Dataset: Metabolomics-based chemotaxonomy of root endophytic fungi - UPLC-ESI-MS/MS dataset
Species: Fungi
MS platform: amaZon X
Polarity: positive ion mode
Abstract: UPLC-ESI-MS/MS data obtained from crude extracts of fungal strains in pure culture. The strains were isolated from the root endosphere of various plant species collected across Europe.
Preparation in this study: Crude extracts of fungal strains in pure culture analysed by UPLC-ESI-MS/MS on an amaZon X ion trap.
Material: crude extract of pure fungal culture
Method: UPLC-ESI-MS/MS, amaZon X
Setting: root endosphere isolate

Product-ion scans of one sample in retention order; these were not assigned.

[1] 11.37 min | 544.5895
Abundant, > 50 %: [377.293]
Less abundant, 15–50 %: [393.287 / 411.269]
Low abundance, ≤ 15 %: [173.044 / 175.097 / 189.095 / 195.021 / 251.113 / 269.157 / 283.311 / 293.103 / 295.110 / 375.361 / 378.309 / 394.227 / 412.285 / 510.283 / 525.211 / 525.434 / 526.333 / 527.214 / 528.348]

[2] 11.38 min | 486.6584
Abundant, > 50 %: [230.146]
Less abundant, 15–50 %: [231.146 / 468.297]
Low abundance, ≤ 15 %: [198.109 / 300.294 / 318.277 / 450.305 / 452.303 / 467.323 / 468.466 / 469.316 / 470.217 / 470.374]

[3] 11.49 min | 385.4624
Abundant, > 50 %: [366.328]
Less abundant, 15–50 %: [134.178 / 218.803 / 225.209 / 227.113 / 234.977 / 244.994 / 257.085 / 259.002 / 272.991 / 294.334 / 311.084 / 324.260 / 333.335 / 336.319 / 341.366 / 352.303 / 357.773 / 365.302 / 366.807 / 367.195 / 367.397]

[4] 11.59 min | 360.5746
Abundant, > 50 %: [268.275]
Less abundant, 15–50 %: [269.302 / 301.224]

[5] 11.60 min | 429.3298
Abundant, > 50 %: [311.314 / 409.305]
Less abundant, 15–50 %: [303.179 / 315.174 / 324.304 / 410.288 / 411.254]
Low abundance, ≤ 15 %: [163.068 / 180.171 / 245.047 / 282.285 / 301.204 / 304.165 / 309.279 / 317.194 / 325.167 / 339.230 / 367.196 / 381.247 / 391.286 / 393.326 / 412.270]

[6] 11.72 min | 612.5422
Abundant, > 50 %: [500.396]
Less abundant, 15–50 %: [482.359 / 483.400 / 501.347]
Low abundance, ≤ 15 %: [595.402]

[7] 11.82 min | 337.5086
Abundant, > 50 %: [109.118 / 245.196 / 263.206]
Less abundant, 15–50 %: [107.086 / 111.132 / 119.113 / 121.073 / 123.107 / 133.112 / 135.103 / 137.045 / 147.111 / 149.136 / 161.119 / 175.088 / 189.157]
Low abundance, ≤ 15 %: [129.050 / 131.038 / 169.036 / 179.154 / 264.230 / 319.191]

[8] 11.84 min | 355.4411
Abundant, > 50 %: [245.184 / 263.236 / 337.240]
Less abundant, 15–50 %: [338.233]
Low abundance, ≤ 15 %: [121.113 / 135.084 / 149.090 / 161.125 / 163.162 / 165.149 / 175.143 / 189.166 / 246.205 / 247.222 / 264.207 / 265.212 / 281.140]

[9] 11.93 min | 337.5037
Abundant, > 50 %: [226.957 / 245.188 / 263.225]
Less abundant, 15–50 %: [107.096 / 121.097 / 137.125 / 147.048 / 161.057 / 165.055 / 175.145 / 189.144 / 193.132 / 225.842 / 226.009 / 237.028 / 280.046 / 281.080]
Low abundance, ≤ 15 %: [123.070 / 177.154 / 179.116 / 294.163 / 319.369]

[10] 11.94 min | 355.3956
Abundant, > 50 %: [263.129 / 336.240 / 337.288]
Less abundant, 15–50 %: [156.075 / 245.205 / 335.223]
Low abundance, ≤ 15 %: [109.116 / 151.042 / 180.017 / 214.247 / 244.950 / 246.159 / 264.320 / 268.966 / 271.079 / 281.074 / 295.243 / 299.152 / 309.113 / 310.263 / 318.272 / 338.233]

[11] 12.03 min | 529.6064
Abundant, > 50 %: [479.265 / 497.267]
Less abundant, 15–50 %: [261.106 / 329.178 / 343.189 / 427.297 / 480.263 / 495.287 / 498.253 / 510.360 / 511.348]
Low abundance, ≤ 15 %: [245.055 / 271.164 / 327.168 / 345.148 / 377.211 / 409.287 / 411.218 / 413.261 / 429.225 / 477.264 / 496.246]

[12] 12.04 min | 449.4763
Abundant, > 50 %: [433.300]
Less abundant, 15–50 %: [401.250 / 404.165 / 409.236 / 431.058 / 431.295 / 432.378]
Low abundance, ≤ 15 %: [208.098 / 290.143 / 305.147 / 321.179 / 329.272 / 330.116 / 334.349 / 335.053 / 336.085 / 408.302 / 415.099 / 427.356 / 430.492 / 431.976 / 440.312]

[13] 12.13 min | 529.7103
Abundant, > 50 %: [397.273 / 497.251]
Less abundant, 15–50 %: [261.149 / 311.227 / 329.155 / 381.200 / 398.255 / 413.281 / 429.250 / 479.253 / 495.335 / 498.270 / 510.352]
Low abundance, ≤ 15 %: [313.245 / 327.172 / 377.256 / 379.236 / 395.280 / 399.213 / 480.237 / 481.301 / 511.297]

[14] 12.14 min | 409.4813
Abundant, > 50 %: [299.186 / 339.235 / 391.273]
Less abundant, 15–50 %: [163.141 / 227.158 / 245.144 / 267.154 / 285.151 / 297.171 / 298.145 / 321.228 / 325.210 / 373.262 / 392.291]
Low abundance, ≤ 15 %: [211.114 / 268.166 / 279.142 / 303.195 / 340.233 / 353.225 / 378.278 / 390.317]

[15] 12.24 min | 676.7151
Abundant, > 50 %: [336.124 / 563.288]
Less abundant, 15–50 %: [337.161 / 350.165 / 449.258 / 463.212 / 549.256 / 564.308]
Low abundance, ≤ 15 %: [218.070 / 232.024 / 351.168 / 354.151 / 368.119 / 450.219 / 464.284 / 481.177 / 550.253 / 565.287 / 590.458]

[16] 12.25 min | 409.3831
Abundant, > 50 %: [391.287]
Less abundant, 15–50 %: [171.125 / 173.041 / 265.117 / 267.132 / 285.147 / 299.189 / 321.160 / 339.191 / 373.263 / 381.313 / 390.220 / 392.272]
Low abundance, ≤ 15 %: [177.157 / 199.103 / 209.130 / 211.078 / 245.125 / 297.172 / 325.052 / 340.153 / 363.240]

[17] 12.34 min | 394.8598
Abundant, > 50 %: [311.195 / 377.291]
Less abundant, 15–50 %: [251.162 / 269.167 / 293.228 / 307.242 / 375.244 / 378.341]
Low abundance, ≤ 15 %: [199.120 / 211.078 / 227.156 / 241.124 / 253.160 / 267.177 / 268.187 / 271.188 / 283.263 / 294.211 / 312.219 / 325.169 / 337.289 / 376.323]

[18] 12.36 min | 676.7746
Abundant, > 50 %: [336.158 / 481.188 / 563.245 / 566.301 / 657.286 / 659.308 / 660.337]
Less abundant, 15–50 %: [327.126 / 350.132 / 380.257 / 422.253 / 463.220 / 516.975 / 549.302 / 564.332 / 575.259 / 630.437 / 631.345 / 639.337 / 643.506 / 658.312 / 658.557]

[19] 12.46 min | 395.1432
Abundant, > 50 %: [253.194 / 311.198 / 375.261 / 376.303 / 377.302]
Less abundant, 15–50 %: [199.134 / 251.151 / 267.100 / 268.118 / 269.143 / 271.224 / 293.070 / 305.111 / 307.219 / 334.201 / 335.325 / 349.272 / 362.412]
Low abundance, ≤ 15 %: [265.221 / 291.108 / 345.281 / 360.220]

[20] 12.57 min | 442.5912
Abundant, > 50 %: [186.176 / 423.276 / 424.343 / 425.264]
Less abundant, 15–50 %: [282.256 / 300.227 / 395.258 / 405.332 / 406.323 / 407.306 / 408.257]
Low abundance, ≤ 15 %: [205.091 / 244.100 / 261.103 / 301.314 / 309.159 / 313.224 / 315.169 / 317.136 / 391.292 / 396.276 / 426.259]

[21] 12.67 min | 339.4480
Abundant, > 50 %: [135.121 / 247.253 / 265.221]
Less abundant, 15–50 %: [107.103 / 109.115 / 121.121 / 136.118 / 137.111 / 149.138 / 151.168 / 163.169]
Low abundance, ≤ 15 %: [123.081 / 139.042 / 153.116 / 177.189 / 178.116 / 191.172 / 195.120 / 209.079 / 248.296 / 266.234 / 283.187]

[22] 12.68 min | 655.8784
Abundant, > 50 %: [375.303]
Less abundant, 15–50 %: [376.301 / 377.284 / 393.271]
Low abundance, ≤ 15 %: [213.168 / 250.244 / 251.229 / 305.256 / 394.299 / 638.447]

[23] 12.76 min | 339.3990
Abundant, > 50 %: [135.112 / 149.161 / 201.034 / 224.974 / 226.943 / 240.965 / 265.191]
Less abundant, 15–50 %: [120.987 / 172.911 / 186.983 / 188.934 / 190.981 / 196.979 / 204.969 / 212.942 / 225.976 / 228.023 / 230.963 / 240.010 / 247.125 / 253.071 / 255.048]

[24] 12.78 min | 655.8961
Abundant, > 50 %: [375.264 / 639.449]
Less abundant, 15–50 %: [319.204 / 393.309 / 582.435 / 619.360 / 622.781 / 636.336 / 637.324 / 638.369]
Low abundance, ≤ 15 %: [376.242 / 377.252 / 394.307 / 451.206 / 482.418 / 496.282 / 501.317 / 511.328 / 529.336 / 594.377 / 621.430 / 624.394]

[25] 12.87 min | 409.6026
Abundant, > 50 %: [229.155 / 391.278]
Less abundant, 15–50 %: [161.135 / 171.064 / 173.084 / 211.105 / 225.089 / 227.125 / 230.159 / 231.109 / 249.150 / 265.158 / 267.117 / 269.143 / 283.182 / 321.206 / 339.173 / 351.282 / 392.312]
Low abundance, ≤ 15 %: [241.119 / 309.221 / 393.325]

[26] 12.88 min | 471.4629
Abundant, > 50 %: [453.325]
Less abundant, 15–50 %: [142.863 / 351.331 / 391.229 / 401.144 / 413.329 / 434.224 / 435.213 / 436.347 / 439.306 / 451.428 / 452.445 / 454.317 / 455.267]
Low abundance, ≤ 15 %: [191.129 / 257.152 / 283.141 / 356.315 / 395.204 / 400.247 / 408.342 / 425.192]

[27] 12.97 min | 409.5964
Abundant, > 50 %: [211.126 / 229.115 / 250.171 / 266.145 / 267.170 / 362.286 / 391.256 / 392.273]
Less abundant, 15–50 %: [171.088 / 201.139 / 221.083 / 222.170 / 248.109 / 249.101 / 251.026 / 269.164 / 283.181 / 285.103 / 321.198 / 339.203 / 375.304 / 393.300]

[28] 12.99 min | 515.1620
Abundant, > 50 %: [395.297]
Less abundant, 15–50 %: [435.279]
Low abundance, ≤ 15 %: [329.202 / 345.133 / 347.212 / 371.277 / 396.309 / 397.256 / 411.220 / 436.303 / 437.281 / 438.358 / 442.278 / 455.258 / 456.258 / 479.214 / 481.231 / 495.347 / 496.239 / 497.355 / 498.397]

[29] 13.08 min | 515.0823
Abundant, > 50 %: [395.330]
Less abundant, 15–50 %: [355.256 / 371.212 / 381.293 / 397.241 / 435.341 / 437.288 / 455.252 / 469.301 / 479.306 / 481.275 / 495.318 / 496.432 / 497.204 / 498.441]
Low abundance, ≤ 15 %: [347.214 / 361.181 / 389.241 / 396.331 / 398.321 / 411.286 / 497.402]

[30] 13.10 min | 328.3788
Abundant, > 50 %: [186.160 / 326.347]
Less abundant, 15–50 %: [187.183 / 221.007 / 282.266 / 312.217]
Low abundance, ≤ 15 %: [111.034 / 121.022 / 123.134 / 125.088 / 173.897 / 218.803 / 281.116 / 308.337 / 309.108 / 311.205 / 314.335]
